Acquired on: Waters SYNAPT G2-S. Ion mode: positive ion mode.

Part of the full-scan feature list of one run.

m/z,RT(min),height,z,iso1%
390.164,9.39,7.2e2,-,-
329.102,9.39,6.4e2,-,-
185.060,9.39,6.2e2,-,-
363.154,9.39,6.1e2,-,-
135.079,9.39,6.1e2,-,-
320.113,9.39,6.0e2,-,-
190.105,9.39,5.9e2,-,-
665.573,9.41,1.3e3,-,-
691.585,9.41,7.9e2,-,-
361.137,9.41,7.0e2,-,-
316.082,9.44,6.5e2,-,-
290.069,9.46,7.8e2,-,-
224.086,9.51,8.3e2,-,-
536.157,9.52,9.0e2,-,-
402.403,9.61,6.0e2,-,-
835.226,9.74,1.5e3,-,-
612.176,9.74,8.1e2,-,-
688.189,9.76,7.1e2,1,31
688.192,9.88,6.8e2,-,-
470.127,9.98,7.1e2,-,-
282.089,10.01,7.9e2,-,-
303.063,10.04,6.3e2,-,-
388.390,10.06,6.1e2,-,-
285.330,10.08,8.9e2,-,-
266.115,10.11,1.1e3,-,-
306.302,10.11,6.1e2,-,-
332.109,10.15,7.2e2,-,-
419.117,10.15,7.2e2,-,-
352.122,10.15,6.0e2,-,-
457.154,10.18,1.1e3,-,-
403.143,10.20,8.7e2,-,-
278.101,10.22,6.8e2,-,-
688.189,10.25,6.9e2,-,-
404.092,10.28,7.5e2,-,-
122.080,10.38,6.4e2,-,-
311.129,10.43,6.1e2,-,-
209.151,10.49,8.7e2,-,-
281.046,10.51,7.3e2,-,-
164.089,10.53,6.1e2,-,-
190.105,10.60,7.8e2,-,-
431.159,10.60,6.9e2,-,-
240.229,10.62,8.2e2,-,-
316.080,10.63,1.0e3,-,-
282.088,10.69,6.0e2,-,-
666.576,10.72,6.8e2,-,-
762.208,10.75,8.9e2,-,-
417.102,10.78,7.9e2,1,30
687.192,10.83,1.5e3,-,-
415.146,10.83,8.5e2,-,-
164.089,10.85,7.6e2,-,-
419.122,10.87,8.8e2,-,-
346.126,10.90,7.7e2,-,-
470.128,10.92,6.1e2,-,-
186.056,10.94,1.1e3,-,-
316.083,10.94,7.8e2,-,-
688.189,10.94,6.0e2,-,-
764.628,10.95,8.6e2,-,-
352.210,10.97,1.1e3,-,-
286.067,10.99,7.2e2,-,-
337.137,10.99,6.4e2,-,-
404.089,11.01,7.2e2,1,29
762.213,11.01,6.6e2,-,-
335.135,11.01,6.5e2,-,-
289.086,11.01,6.5e2,-,-
312.151,11.02,1.2e3,-,-
278.098,11.02,1.2e3,-,-
371.119,11.02,7.8e2,-,-
836.227,11.05,7.5e2,-,-
691.587,11.07,5.9e2,-,-
229.047,11.09,1.0e3,-,-
118.084,11.10,6.9e2,-,-
454.152,11.10,6.5e2,-,-
446.128,11.12,3.0e3,-,-
315.082,11.12,2.4e3,-,-
712.369,11.12,1.5e3,2,86
403.094,11.12,1.5e3,-,-
295.125,11.12,1.3e3,-,-
224.091,11.14,1.8e3,1,22
403.143,11.15,9.4e2,-,-
336.149,11.15,7.4e2,-,-
361.120,11.15,7.3e2,-,-
334.132,11.17,2.5e3,-,-
457.154,11.17,1.4e3,-,-
377.090,11.17,8.9e2,-,-
290.069,11.17,8.7e2,-,-
185.078,11.17,6.4e2,-,-
423.193,11.19,8.4e2,-,-
528.190,11.19,6.6e2,-,-
288.083,11.21,3.0e3,-,-
346.067,11.21,1.4e3,-,-
544.163,11.21,7.2e2,1,42
501.193,11.26,6.6e2,1,51
447.131,11.27,7.9e2,-,-
326.373,11.27,6.7e2,-,-
305.060,11.27,6.1e2,-,-
371.117,11.29,8.3e2,-,-
279.089,11.34,8.7e2,-,-
316.085,11.34,7.8e2,-,-
190.105,11.34,6.2e2,-,-
373.129,11.35,6.5e2,-,-
344.109,11.37,1.2e3,-,-
501.190,11.37,7.8e2,-,-
332.108,11.37,7.7e2,-,-
336.148,11.42,9.1e2,-,-
345.093,11.42,7.3e2,-,-
359.119,11.47,7.1e3,-,-
304.057,11.49,1.7e3,-,-
294.169,11.49,1.5e3,1,19
316.081,11.49,9.2e2,-,-
430.155,11.53,3.3e3,-,-
402.092,11.54,5.1e3,-,-
835.229,11.54,1.1e3,-,-
310.127,11.56,2.8e3,-,-
318.072,11.56,8.0e2,-,-
346.305,11.61,8.7e2,-,-
352.121,11.62,7.3e2,-,-
403.094,11.66,1.3e3,-,-
282.088,11.67,7.4e2,-,-
282.090,11.69,6.9e2,-,-
448.127,11.69,6.3e2,-,-
289.067,11.74,4.5e3,-,-
515.529,11.74,1.2e3,-,-
303.062,11.74,8.7e2,-,-
345.091,11.76,6.2e2,-,-
431.155,11.78,9.8e2,-,-
404.091,11.78,9.6e2,-,-
289.083,11.79,6.5e2,-,-
376.095,11.81,1.7e3,-,-
377.091,11.81,1.1e3,1,27
417.102,11.81,8.5e2,-,-
419.117,11.81,8.5e2,-,-
835.217,11.81,8.2e2,-,-
373.135,11.81,7.0e2,-,-
687.186,11.83,9.2e2,-,-
387.119,11.96,1.2e3,-,-
360.082,11.96,1.1e3,-,-
287.088,11.98,1.9e3,-,-
348.321,11.98,1.2e3,-,-
261.073,11.98,1.0e3,-,-
295.126,11.99,1.3e3,-,-
762.213,12.01,8.0e2,-,-
470.128,12.01,6.9e2,-,-
210.071,12.01,6.8e2,-,-
259.057,12.05,6.7e2,-,-
408.173,12.08,7.8e2,1,28
544.164,12.13,8.5e2,-,-
431.158,12.13,8.5e2,-,-
457.154,12.14,1.4e3,1,30
324.142,12.14,9.1e2,-,-
230.245,12.16,7.3e2,-,-
836.223,12.18,6.0e2,-,-
403.144,12.19,8.5e2,-,-
377.091,12.21,1.1e3,-,-
665.571,12.25,1.4e3,-,-
447.134,12.26,8.2e2,-,-
393.242,12.26,5.9e2,-,-
360.121,12.28,1.7e3,-,-
387.092,12.28,7.8e2,-,-
299.105,12.35,6.2e2,-,-
835.216,12.39,6.8e2,-,-
517.165,12.46,8.1e2,-,-
232.064,12.46,6.4e2,-,-
332.109,12.48,8.4e2,-,-
404.091,12.53,8.2e2,-,-
371.119,12.53,7.4e2,-,-
386.118,12.58,3.8e3,-,-
331.056,12.58,2.2e3,-,-
352.207,12.62,6.4e2,-,-
330.093,12.68,1.5e3,1,29
352.210,12.68,7.3e2,-,-
375.093,12.70,7.9e3,-,-
497.822,12.70,7.6e2,-,-
836.227,12.70,6.7e2,-,-
447.133,12.71,6.5e2,-,-
231.062,12.73,4.3e3,-,-
361.120,12.75,7.5e2,-,-
266.116,12.75,7.1e2,-,-
401.129,12.78,1.2e3,-,-
403.096,12.83,1.2e3,-,-
454.155,12.83,8.7e2,-,-
387.120,12.87,1.1e3,-,-
295.123,12.87,7.1e2,-,-
336.147,12.89,6.2e2,-,-
415.147,12.89,5.9e2,-,-
473.128,12.90,1.7e3,-,-
318.073,12.90,8.9e2,-,-
761.214,12.93,1.0e3,-,-
612.177,12.97,6.4e2,-,-
224.090,13.02,1.0e3,1,21
687.196,13.15,6.4e2,-,-
447.130,13.23,7.6e2,-,-
232.065,13.23,6.8e2,-,-
832.239,13.25,9.0e2,-,-
345.092,13.27,6.4e2,-,-
544.163,13.29,6.7e2,-,-
431.157,13.30,7.8e2,-,-
290.069,13.30,6.6e2,-,-
228.086,13.32,9.2e2,-,-
501.190,13.32,7.4e2,-,-
612.175,13.34,7.1e2,-,-
